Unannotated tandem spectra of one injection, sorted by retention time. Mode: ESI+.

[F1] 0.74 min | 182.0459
159.9686(100) 97.9689(41) 141.9565(37) 113.9645(36)
177.9798(18) 131.9745(13) 157.9718(8) 139.9615(5)
119.0042(4) 87.0435(4) 128.0945(3) 139.0852(3)
90.9472(3) 97.9395(3) 114.9339(3)

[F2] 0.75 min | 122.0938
122.0956(100) 99.9471(7) 113.9674(5) 90.9512(4)
108.9599(4)

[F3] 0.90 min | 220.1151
220.1174(100) 90.0541(29) 202.1067(28) 184.1039(14)
191.0579(13) 177.0132(11) 201.1172(11) 113.0551(8)
168.0690(8) 116.0236(8) 136.9217(8) 174.1141(8)
205.0138(8) 137.0399(7) 125.0278(6) 139.9653(6)
150.9542(6) 186.8147(6) 215.0233(6) 100.9315(6)
172.1208(6) 193.0650(5) 199.0693(5) 217.1034(5)
218.1067(5) 120.9713(5) 203.1132(5) 176.0700(5)

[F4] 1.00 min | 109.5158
87.0038(100) 96.0087(32) 99.0106(12) 86.0075(9)
105.0136(9) 82.0037(6) 95.0117(5) 97.0057(4)

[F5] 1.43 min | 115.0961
115.0958(100) 100.9456(46) 91.9514(45) 90.9482(42)
108.9575(33) 87.0464(27) 98.0681(15)

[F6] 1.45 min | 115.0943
90.9463(100) 100.9459(27) 96.0810(25) 88.9701(17)

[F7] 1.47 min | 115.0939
90.9470(100) 79.0572(88) 100.9431(71) 92.9479(51)
74.9380(46)

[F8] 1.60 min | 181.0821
159.9703(100) 141.9592(57) 97.9692(35) 113.9638(28)
177.9779(24) 157.9729(20) 181.0788(18) 139.9600(15)
95.9786(14) 113.9490(12) 131.9782(8) 144.0489(8)
118.9393(7) 164.9056(6) 152.0210(6) 111.9676(6)
145.9693(6) 125.9626(5) 135.9568(5) 142.9608(5)
143.9702(5) 140.9503(5) 112.9567(4) 118.0683(4)
175.9647(4) 152.1103(4)

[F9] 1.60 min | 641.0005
622.0320(100) 641.0059(100) 313.7672(94) 414.7553(92)
578.3060(79) 579.9160(70) 598.4442(70) 178.8938(68)
454.9081(66) 460.7847(64) 602.0251(62) 395.9435(57)
234.8881(55) 344.7968(51) 439.8236(51) 248.9859(49)
171.1016(45) 487.0442(45) 590.3679(45) 614.9694(45)
562.2541(43) 628.6312(43) 639.3048(43) 386.0544(40)
466.7963(40) 497.0186(40) 531.5845(40) 608.0789(40)

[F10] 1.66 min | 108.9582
87.0055(100) 98.5121(71) 96.0087(32) 99.5135(10)
97.9458(5)

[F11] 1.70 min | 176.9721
91.0527(100) 119.0452(79) 158.9742(35) 84.9579(32)
150.0067(32) 158.9600(31) 125.0900(24) 159.9456(23)
132.9930(20) 114.9706(17) 146.9722(17) 157.9592(16)

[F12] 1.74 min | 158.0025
125.0025(100) 106.9902(62) 158.0004(57) 114.9712(28)
140.1069(25) 134.9876(16) 146.9687(16) 145.9612(15)
128.9521(14) 108.9606(12) 111.9692(11) 95.9738(9)
109.0272(9) 113.9691(9) 133.9738(9) 90.9480(8)
144.1362(8) 146.9462(8) 78.9945(7) 153.9322(7)

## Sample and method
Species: Homo sapiens
MS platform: maXis impact HD
Method: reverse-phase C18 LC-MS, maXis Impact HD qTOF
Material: stool (fecal swab)
Extract: 90% ethanol-water
Dataset: American Gut Phase 1 - Metabolomics
Tags: human, stool, fecal, metabolome
